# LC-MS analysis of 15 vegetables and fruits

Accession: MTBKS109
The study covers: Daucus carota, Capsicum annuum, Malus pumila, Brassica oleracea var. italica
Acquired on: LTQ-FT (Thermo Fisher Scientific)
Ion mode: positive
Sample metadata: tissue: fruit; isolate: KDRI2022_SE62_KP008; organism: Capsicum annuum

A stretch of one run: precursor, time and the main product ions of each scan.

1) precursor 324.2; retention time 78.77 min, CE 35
m/e: 212.0, 268.1
Height: 4, 100

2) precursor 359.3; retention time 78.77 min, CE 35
m/e: 133.0, 135.0, 173.0, 213.1, 217.2, 220.3, 247.3, 251.4, 258.9, 265.2, 269.5, 271.1, 272.0, 285.2, 297.4, 299.4, 300.3, 315.2, 323.3, 328.9, 330.9, 341.3
Height: 3, 5, 2, 3, 3, 3, 6, 11, 3, 7, 3, 2, 3, 3, 3, 3, 2, 4, 7, 3, 2, 100

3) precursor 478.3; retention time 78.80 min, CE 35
m/e: 337.3, 460.3
Height: 100, 4

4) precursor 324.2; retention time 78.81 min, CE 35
m/e: 212.1, 268.1
Height: 4, 100

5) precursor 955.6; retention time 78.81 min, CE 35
m/e: 337.3, 338.1, 459.9, 473.7, 478.4, 479.3, 540.2, 550.5, 562.9, 627.2, 650.3, 717.3, 722.0, 748.3, 876.6, 893.3, 916.8, 937.9, 938.7
Height: 100, 10, 12, 19, 73, 58, 49, 22, 59, 21, 11, 15, 13, 21, 34, 42, 79, 43, 49

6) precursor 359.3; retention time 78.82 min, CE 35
m/e: 108.9, 164.9, 219.0, 227.3, 237.1, 247.2, 251.1, 259.4, 265.3, 270.2, 273.1, 284.3, 285.1, 300.9, 310.2, 313.1, 323.2, 341.3, 350.0
Height: 4, 3, 3, 2, 2, 2, 13, 2, 6, 4, 3, 4, 4, 2, 2, 4, 8, 100, 5

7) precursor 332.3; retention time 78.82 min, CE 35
m/e: 240.3, 314.1, 315.2
Height: 100, 3, 3

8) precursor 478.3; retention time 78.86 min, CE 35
m/e: 337.3, 460.2
Height: 100, 3

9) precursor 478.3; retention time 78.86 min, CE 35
m/e: 337.2, 338.3, 461.2
Height: 20, 100, 4

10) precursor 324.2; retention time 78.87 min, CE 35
m/e: 212.1, 268.1
Height: 3, 100

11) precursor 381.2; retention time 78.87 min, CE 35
m/e: 290.8, 293.1, 323.0, 363.2, 364.2
Height: 3, 4, 2, 100, 3

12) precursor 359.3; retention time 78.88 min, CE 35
m/e: 132.8, 134.8, 233.3, 247.3, 251.3, 265.1, 269.2, 270.2, 323.2, 331.7, 341.2, 342.1, 349.8
Height: 3, 2, 3, 9, 11, 8, 5, 5, 4, 3, 100, 3, 3

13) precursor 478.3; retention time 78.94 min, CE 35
m/e: 337.2, 460.2
Height: 100, 5

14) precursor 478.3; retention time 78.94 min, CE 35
m/e: 337.2, 338.3, 461.2
Height: 24, 100, 6

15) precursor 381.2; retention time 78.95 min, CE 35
m/e: 308.4, 335.2, 340.1, 362.7, 363.3, 364.3, 372.4
Height: 4, 2, 2, 3, 100, 2, 2

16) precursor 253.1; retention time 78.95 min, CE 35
m/e: 130.0, 150.9, 152.0, 153.0, 162.0, 170.0, 171.9, 176.0, 180.2, 183.0, 186.1, 188.0, 190.0, 194.0, 196.1, 198.1, 206.0, 207.9, 210.0, 212.2, 213.2, 217.9, 223.5, 224.2, 226.0, 236.0, 237.0, 239.0
Height: 8, 47, 60, 5, 8, 7, 8, 15, 6, 5, 5, 7, 5, 7, 6, 6, 48, 13, 10, 6, 6, 34, 5, 5, 24, 100, 7, 6

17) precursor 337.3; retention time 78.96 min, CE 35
m/e: 104.8, 107.0, 109.0, 119.0, 121.0, 122.9, 133.0, 135.0, 137.0, 145.1, 147.1, 149.1, 151.0, 152.9, 161.0, 163.0, 175.0, 181.1, 193.1, 197.0, 211.0, 245.3, 263.3, 279.2, 295.3, 309.2, 319.3, 337.3
Height: 11, 10, 17, 20, 22, 23, 26, 16, 12, 8, 24, 21, 14, 9, 28, 24, 24, 18, 12, 13, 12, 18, 46, 27, 14, 10, 100, 8

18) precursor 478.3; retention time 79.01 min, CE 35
m/e: 337.3, 338.3, 461.3
Height: 12, 100, 7

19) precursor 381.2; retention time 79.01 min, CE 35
m/e: 293.3, 307.3, 308.3, 340.2, 363.2, 364.1
Height: 2, 3, 7, 4, 100, 3

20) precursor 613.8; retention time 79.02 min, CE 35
m/e: 198.0, 265.0, 295.2, 309.2, 337.3, 359.2, 363.0, 381.1, 387.4, 397.2, 404.2, 425.1, 494.6, 511.2, 521.3, 532.3, 539.4, 553.3, 564.0, 565.2, 567.6, 568.5, 570.5, 581.3, 585.3, 595.3, 596.1, 606.1
Height: 16, 13, 17, 21, 13, 20, 12, 20, 11, 22, 15, 11, 19, 11, 14, 12, 12, 31, 16, 14, 22, 15, 14, 16, 12, 100, 82, 18

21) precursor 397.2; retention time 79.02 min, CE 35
m/e: 169.1, 175.3, 189.1, 199.1, 206.1, 221.0, 225.2, 235.0, 237.3, 243.1, 253.4, 261.2, 265.1, 279.2, 285.1, 291.0, 297.0, 303.4, 323.1, 337.3, 351.5, 356.3, 361.1, 362.6, 369.3, 378.2, 379.3, 380.3
Height: 5, 3, 3, 3, 2, 2, 3, 2, 4, 3, 2, 2, 5, 2, 2, 4, 6, 6, 3, 7, 4, 4, 12, 2, 5, 8, 100, 7

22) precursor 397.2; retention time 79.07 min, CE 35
m/e: 179.2, 209.0, 212.8, 252.1, 261.2, 271.0, 297.2, 299.2, 303.4, 307.3, 337.1, 339.3, 341.1, 351.4, 353.4, 361.2, 362.6, 369.1, 379.2, 380.1
Height: 2, 2, 2, 4, 2, 3, 2, 2, 2, 2, 4, 2, 2, 2, 5, 8, 3, 3, 100, 3

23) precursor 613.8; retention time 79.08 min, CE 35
m/e: 201.4, 281.1, 308.2, 349.2, 358.2, 370.2, 373.7, 377.6, 398.3, 425.1, 441.3, 459.5, 474.2, 493.1, 497.3, 509.1, 515.3, 525.2, 535.5, 552.7, 559.0, 567.3, 571.0, 577.1, 581.4, 586.5, 595.4, 596.3
Height: 12, 12, 17, 17, 17, 13, 21, 14, 17, 21, 13, 21, 14, 12, 13, 21, 12, 20, 13, 12, 13, 19, 16, 13, 16, 19, 100, 48

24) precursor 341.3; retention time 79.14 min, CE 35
m/e: 307.3, 325.3
Height: 4, 100

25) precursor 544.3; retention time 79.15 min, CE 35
m/e: 184.1, 526.3, 527.3, 534.8
Height: 39, 100, 5, 2

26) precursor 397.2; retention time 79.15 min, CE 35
m/e: 134.9, 208.9, 239.2, 241.2, 243.2, 255.1, 257.1, 271.0, 289.1, 295.1, 303.3, 306.9, 320.3, 323.2, 327.0, 334.3, 337.3, 339.3, 341.2, 351.1, 352.5, 355.1, 355.9, 361.4, 366.5, 378.7, 379.3, 380.4
Height: 6, 3, 3, 8, 7, 3, 3, 3, 4, 3, 10, 7, 3, 3, 3, 3, 8, 5, 3, 11, 4, 9, 3, 5, 4, 29, 100, 6

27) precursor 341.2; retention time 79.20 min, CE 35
m/e: 307.2, 325.2
Height: 3, 100

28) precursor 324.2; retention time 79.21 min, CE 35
m/e: 212.0, 268.1
Height: 4, 100

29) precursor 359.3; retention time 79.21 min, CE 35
m/e: 120.9, 211.1, 245.4, 251.2, 265.2, 323.2, 340.6, 341.3
Height: 2, 2, 4, 16, 9, 11, 11, 100

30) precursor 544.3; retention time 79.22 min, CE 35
m/e: 184.0, 449.1, 498.2, 508.5, 526.3, 527.4
Height: 36, 2, 2, 3, 100, 3

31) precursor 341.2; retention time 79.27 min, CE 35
m/e: 307.2, 325.2
Height: 3, 100

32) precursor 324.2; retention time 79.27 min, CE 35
m/e: 212.1, 268.1
Height: 3, 100

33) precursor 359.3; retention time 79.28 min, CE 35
m/e: 149.2, 247.1, 251.2, 265.3, 315.4, 323.3, 341.2, 342.1, 350.4
Height: 3, 3, 27, 7, 3, 10, 100, 3, 3

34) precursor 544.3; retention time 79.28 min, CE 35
m/e: 184.0, 251.3, 503.0, 526.4, 535.0
Height: 44, 3, 4, 100, 4

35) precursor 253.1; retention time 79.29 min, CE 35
m/e: 123.9, 125.9, 128.2, 145.8, 150.8, 152.0, 152.8, 162.0, 164.0, 166.5, 175.9, 188.1, 194.2, 195.1, 197.3, 198.1, 200.0, 206.0, 208.0, 210.1, 212.0, 218.1, 219.1, 226.1, 236.0, 237.2, 239.2, 245.2
Height: 4, 5, 5, 6, 60, 54, 4, 11, 9, 4, 27, 7, 12, 7, 4, 4, 7, 31, 14, 16, 10, 18, 4, 20, 100, 4, 19, 6

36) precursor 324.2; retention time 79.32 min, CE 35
m/e: 212.1, 268.1
Height: 3, 100

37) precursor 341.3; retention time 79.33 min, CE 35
m/e: 300.2, 306.2, 324.2
Height: 2, 4, 100

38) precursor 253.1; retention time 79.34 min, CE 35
m/e: 126.2, 129.0, 140.0, 148.3, 151.0, 152.0, 153.0, 162.1, 164.0, 172.1, 176.0, 180.1, 186.0, 190.1, 194.0, 195.1, 196.2, 200.1, 206.0, 208.2, 210.1, 212.2, 218.1, 224.2, 226.1, 236.0, 237.2, 239.1
Height: 3, 5, 4, 4, 36, 50, 7, 6, 6, 5, 13, 7, 4, 8, 7, 7, 3, 5, 35, 5, 5, 5, 26, 3, 23, 100, 5, 8

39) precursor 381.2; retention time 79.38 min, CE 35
m/e: 290.9, 293.1, 308.4, 363.3, 364.3
Height: 2, 2, 6, 100, 6

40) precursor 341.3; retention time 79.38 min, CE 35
m/e: 135.1, 246.1, 248.3, 306.1, 324.2
Height: 2, 2, 4, 6, 100

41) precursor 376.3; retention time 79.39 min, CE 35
m/e: 116.1, 122.9, 145.1, 235.2, 244.4, 253.1, 265.2, 272.3, 284.1, 300.3, 305.3, 308.3, 316.1, 317.4, 318.6, 319.3, 320.2, 327.3, 330.3, 331.6, 333.4, 335.4, 340.5, 341.3, 348.0, 349.5, 358.3, 359.2
Height: 7, 10, 5, 5, 7, 5, 13, 6, 6, 14, 21, 70, 15, 10, 8, 8, 17, 18, 21, 15, 8, 6, 21, 57, 8, 9, 100, 52

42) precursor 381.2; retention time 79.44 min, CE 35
m/e: 308.3, 323.2, 345.2, 363.3, 364.3
Height: 6, 4, 2, 100, 3

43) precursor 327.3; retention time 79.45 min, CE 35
m/e: 96.9, 110.8, 128.9, 144.1, 155.9, 199.8, 214.1, 227.2, 250.2, 282.4, 292.3, 300.6, 310.2, 311.2
Height: 3, 3, 3, 3, 3, 2, 3, 2, 6, 6, 5, 4, 100, 4

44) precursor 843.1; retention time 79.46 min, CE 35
m/e: 274.7, 410.3, 428.0, 445.2, 453.2, 473.4, 487.2, 510.3, 541.0, 543.4, 550.4, 577.4, 578.4, 634.5, 635.5, 680.4, 712.1, 720.3, 723.9, 750.2, 798.5, 799.4, 805.8, 806.9, 814.8, 819.1, 824.2, 825.3
Height: 13, 47, 22, 57, 35, 39, 22, 17, 29, 46, 42, 100, 27, 41, 44, 8, 14, 13, 21, 21, 46, 10, 11, 25, 14, 17, 20, 91

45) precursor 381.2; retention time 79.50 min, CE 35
m/e: 308.3, 321.3, 345.3, 363.3, 364.2
Height: 4, 5, 2, 100, 5

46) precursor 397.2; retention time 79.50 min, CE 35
m/e: 123.0, 197.1, 199.1, 209.2, 212.9, 229.4, 238.3, 248.9, 252.9, 262.9, 279.2, 283.8, 297.1, 299.2, 303.2, 305.2, 309.3, 313.4, 329.1, 337.3, 350.9, 353.2, 361.3, 369.0, 377.2, 378.4, 379.3, 380.3
Height: 4, 3, 5, 3, 5, 6, 4, 4, 5, 3, 6, 10, 4, 4, 5, 3, 6, 4, 3, 4, 11, 6, 8, 5, 3, 17, 100, 8

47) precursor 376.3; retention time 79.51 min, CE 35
m/e: 121.1, 137.0, 168.9, 193.1, 220.2, 221.4, 229.1, 232.0, 242.3, 255.0, 270.9, 285.1, 286.3, 302.0, 305.5, 308.4, 313.5, 323.1, 327.1, 330.3, 331.2, 335.0, 341.2, 358.3, 359.1, 359.7, 367.9, 376.0
Height: 9, 7, 8, 9, 13, 7, 10, 10, 9, 7, 9, 7, 8, 6, 18, 8, 13, 12, 39, 43, 8, 27, 76, 100, 68, 22, 28, 12

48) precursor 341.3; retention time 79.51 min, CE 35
m/e: 121.0, 149.0, 248.1, 283.2, 300.3, 306.3, 324.2
Height: 2, 2, 5, 3, 2, 3, 100

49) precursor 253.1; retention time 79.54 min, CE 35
m/e: 128.8, 151.0, 151.9, 153.1, 161.1, 164.9, 167.0, 171.0, 175.3, 176.7, 178.9, 181.1, 191.0, 192.9, 197.1, 207.1, 210.1, 211.1, 225.1, 235.0, 238.1, 239.2, 253.1
Height: 10, 100, 6, 2, 3, 2, 3, 2, 4, 4, 3, 3, 3, 4, 8, 3, 3, 3, 15, 31, 10, 2, 34

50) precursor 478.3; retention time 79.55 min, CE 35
m/e: 197.1, 306.2, 337.3, 415.0, 460.2
Height: 2, 4, 100, 2, 32

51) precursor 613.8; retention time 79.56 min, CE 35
m/e: 199.1, 255.2, 275.1, 296.4, 303.3, 306.9, 361.2, 369.2, 371.6, 397.3, 398.4, 425.2, 443.2, 457.4, 473.3, 525.9, 530.2, 549.6, 550.7, 552.6, 567.1, 568.1, 579.1, 581.4, 594.6, 595.5, 596.6, 604.8
Height: 15, 17, 11, 12, 20, 20, 11, 11, 14, 11, 12, 16, 18, 16, 22, 19, 13, 22, 17, 26, 27, 18, 23, 28, 19, 100, 56, 12
